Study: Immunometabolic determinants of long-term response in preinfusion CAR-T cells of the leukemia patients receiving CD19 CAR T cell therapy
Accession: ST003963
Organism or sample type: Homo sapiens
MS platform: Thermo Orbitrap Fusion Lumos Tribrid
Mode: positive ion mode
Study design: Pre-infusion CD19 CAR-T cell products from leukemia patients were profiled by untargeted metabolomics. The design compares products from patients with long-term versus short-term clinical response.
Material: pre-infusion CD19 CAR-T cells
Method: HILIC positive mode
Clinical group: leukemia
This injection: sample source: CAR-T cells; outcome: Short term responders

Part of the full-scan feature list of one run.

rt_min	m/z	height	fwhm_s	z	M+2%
8.11	257.090	1.2e5	10	-	-
8.12	121.084	1.5e5	113	-	-
8.12	125.107	3.2e5	56	-	-
8.12	158.154	1.3e5	89	-	-
8.13	87.092	4.2e5	3	-	-
8.15	81.045	2.4e5	67	-	-
8.15	252.144	1.5e5	7	-	-
8.15	365.070	1.1e5	7	-	-
8.16	197.103	2.9e5	9	-	-
8.16	612.182	1.1e5	105	-	-
8.18	97.076	4.6e5	11	-	-
8.19	221.019	1.6e5	7	-	-
8.19	400.051	1.5e5	7	-	-
8.19	104.107	1.4e5	8	-	-
8.20	130.159	1.0e6	6	-	-
8.20	96.044	3.0e5	27	-	-
8.20	338.051	1.8e5	7	-	-
8.20	211.192	1.6e5	7	-	-
8.20	106.099	1.4e5	6	-	-
8.20	84.044	4.3e5	5	-	-
8.20	191.040	4.2e5	6	-	-
8.21	455.054	1.3e5	15	-	-
8.22	122.081	5.3e5	39	-	-
8.22	101.071	2.6e5	114	-	-
8.25	83.060	5.5e5	3	-	-
8.25	156.113	1.1e5	45	-	-
8.27	164.930	3.2e5	29	-	-
8.27	241.023	1.0e5	30	-	-
8.27	122.081	5.4e5	27	-	-
8.27	150.014	1.5e5	5	-	-
8.27	161.092	9.5e4	24	-	-
8.28	87.092	4.6e5	9	-	-
8.29	130.159	9.5e5	10	-	-
8.29	106.050	2.0e5	6	-	-
8.30	83.060	6.2e5	5	-	-
8.32	97.076	3.6e5	3	-	-
8.33	255.101	1.5e5	8	-	-
8.33	288.203	1.1e5	9	-	-
8.33	277.083	1.1e5	8	-	-
8.33	120.081	1.1e5	78	-	-
8.35	203.053	1.9e5	4	-	-
8.35	385.129	2.7e5	6	-	-
8.36	332.095	2.2e5	8	-	-
8.36	310.114	1.8e5	11	-	-
8.38	177.025	2.7e5	7	-	-
8.38	87.055	2.2e5	110	-	-
8.39	260.027	9.5e5	7	1	-
8.39	122.096	7.8e5	17	-	-
8.39	83.060	5.4e5	4	-	-
8.39	195.003	2.1e5	7	-	-
8.40	124.052	5.0e5	10	-	-
8.40	236.998	2.8e5	29	-	-
8.40	198.053	2.2e5	7	-	-
8.40	379.986	9.5e4	8	-	-
8.41	176.103	1.6e5	6	-	-
8.41	159.076	1.3e5	8	-	-
8.41	171.160	1.0e5	6	-	-
8.42	365.105	4.8e5	8	-	-
8.42	274.274	1.2e5	80	-	-
8.43	379.085	1.1e5	7	-	-
8.44	97.076	4.0e5	5	-	-
8.44	129.102	3.6e5	44	-	-
8.45	124.052	4.6e5	3	-	-
8.46	214.969	8.8e5	5	-	-
8.46	83.060	5.8e5	8	-	-
8.46	334.928	2.0e5	4	-	-
8.46	236.951	9.8e4	5	-	-
8.46	130.159	9.6e5	21	-	-
8.46	158.012	2.7e5	38	-	-
8.46	268.104	2.3e5	119	-	-
8.46	180.979	1.1e5	43	-	-
8.48	165.051	2.4e5	44	-	-
8.49	327.008	1.9e5	111	-	-
8.50	167.090	2.8e5	118	-	-
8.50	562.032	1.4e5	4	-	-
8.50	540.051	1.0e5	4	-	-
8.51	229.202	3.5e5	5	1	-
8.51	97.076	3.5e5	4	-	-
8.51	427.044	1.7e5	6	-	-
8.52	403.990	9.4e4	6	-	-
8.53	695.133	6.5e5	4	1	-
8.53	717.115	5.2e5	5	1	-
8.53	171.149	3.3e5	120	1	-
8.53	358.104	1.9e5	6	-	-
8.53	204.087	1.5e5	9	-	-
8.53	386.026	1.3e5	6	-	-
8.53	137.059	1.2e5	14	-	-
8.53	684.202	1.1e5	26	-	-
8.53	87.017	1.0e5	6	-	-
8.53	457.009	9.0e4	6	-	-
8.53	364.065	6.7e5	11	1	-
8.53	266.088	3.1e5	7	-	-
8.53	739.096	1.8e5	4	1	-
8.53	138.091	1.7e5	107	-	-
8.53	346.055	1.7e5	6	-	-
8.53	386.047	1.1e5	8	-	-
8.53	282.083	1.1e5	3	-	-
8.53	137.071	1.0e5	81	-	-
8.53	345.071	9.8e4	8	-	-
8.54	126.136	5.4e5	38	-	-
8.54	87.092	5.3e5	6	-	-
8.54	212.078	4.8e5	8	1	-
8.55	333.087	4.4e5	5	1	-
8.55	426.048	2.1e5	6	-	-
8.55	98.071	1.7e5	10	-	-
8.55	355.069	1.1e5	6	-	-
8.56	349.117	4.9e5	6	1	-
8.56	610.184	3.0e5	117	-	-
8.56	490.011	2.6e5	8	-	-
8.56	511.993	2.1e5	8	-	-
8.56	588.110	1.6e5	6	-	-
8.57	247.094	7.7e5	10	-	-
8.57	83.060	5.7e5	3	1	-
8.58	380.149	3.0e5	6	-	-
8.58	80.131	3.0e5	21	-	-
8.58	248.124	2.1e5	6	-	-
8.58	106.086	1.2e5	82	-	-
8.59	142.948	8.6e5	12	-	-
8.59	124.052	4.7e5	9	-	-
8.59	262.907	3.5e5	9	-	-
8.59	99.092	1.3e5	8	-	-
8.59	372.979	1.0e5	36	-	-
8.59	382.866	9.3e4	7	-	-
8.60	178.285	1.4e5	4	-	-
8.60	193.064	1.1e5	40	-	-
8.60	248.097	9.3e4	9	-	-
8.61	210.993	5.0e5	22	-	-
8.61	152.047	4.7e5	36	-	-
8.61	694.087	1.8e5	4	1	-
8.61	152.071	1.7e5	71	-	-
8.61	147.022	1.6e5	16	-	-
8.61	166.067	9.4e4	17	-	-
8.62	228.020	6.4e5	23	-	-
8.62	83.060	5.4e5	4	-	-
8.62	229.004	3.0e5	35	-	-
8.62	183.094	1.8e5	19	-	-
8.62	361.066	1.1e5	7	-	-
8.62	175.985	1.1e5	11	-	-
8.63	466.984	3.9e5	5	1	-
8.63	671.061	3.3e5	4	1	-
8.63	537.166	3.0e5	119	-	-
8.63	693.043	2.1e5	3	-	-
8.63	154.044	1.5e5	38	-	-
8.63	213.016	1.0e5	5	-	-
8.63	97.028	4.7e5	5	-	-
8.63	649.079	2.5e5	4	1	-
8.63	205.004	1.0e5	14	-	-
8.63	404.017	1.0e5	5	-	-
8.64	122.096	7.8e5	13	-	-
8.64	488.966	2.2e5	6	-	-
8.64	393.109	1.6e5	6	-	-
8.64	323.028	1.1e5	5	-	-
8.65	206.102	9.8e5	6	1	-
8.65	390.989	1.0e5	6	-	-
8.66	157.975	2.1e5	26	-	-
8.67	274.990	2.8e5	5	-	-
8.67	175.071	2.4e5	6	-	-
8.67	200.023	1.5e5	38	-	-
8.67	381.100	1.4e5	16	-	-
8.67	188.092	1.1e5	10	-	-
8.67	199.999	1.1e5	34	-	-
8.67	251.070	1.0e5	5	-	-
8.68	83.060	5.0e5	3	-	-
8.68	129.102	3.8e5	17	-	-
8.68	289.981	1.1e5	10	-	-
8.69	268.140	1.3e5	4	-	-
8.69	182.079	1.1e5	9	-	-
8.69	97.065	9.1e4	83	-	-
8.70	393.018	9.7e5	3	1	-
8.70	192.024	3.3e5	3	-	-
8.70	697.101	2.0e5	3	-	-
8.70	512.977	1.4e5	2	-	-
8.70	159.028	1.3e5	3	-	-
8.70	472.096	1.2e5	3	-	-
8.70	673.090	9.9e4	2	-	-
8.70	255.065	9.3e4	5	-	-
8.70	140.002	9.6e5	38	1	-
8.70	181.029	6.8e5	42	-	-
8.70	80.131	2.4e5	21	-	-
8.70	139.988	2.0e5	28	-	-
8.70	227.034	1.7e5	2	-	-
8.70	203.150	1.5e5	4	-	-
8.70	719.082	9.7e4	3	-	-
8.71	127.087	3.8e5	56	-	-
8.71	490.995	2.7e5	4	-	-
8.71	365.049	1.2e5	4	-	-
8.71	283.984	9.0e4	2	-	-
8.72	496.107	3.9e5	4	1	-
8.72	96.044	3.9e5	25	-	-
8.72	218.984	1.3e5	29	-	-
8.72	300.892	9.1e4	2	-	-
8.73	330.073	2.9e5	6	-	-
8.73	531.034	2.0e5	3	-	-
8.73	506.998	2.0e5	3	1	-
8.73	275.935	1.8e5	18	-	-
8.73	553.016	1.0e5	2	-	-
8.75	124.087	2.5e5	4	-	-
8.75	418.843	2.2e5	10	-	-
8.75	586.964	1.4e5	3	-	-
8.75	400.898	1.2e5	10	-	-
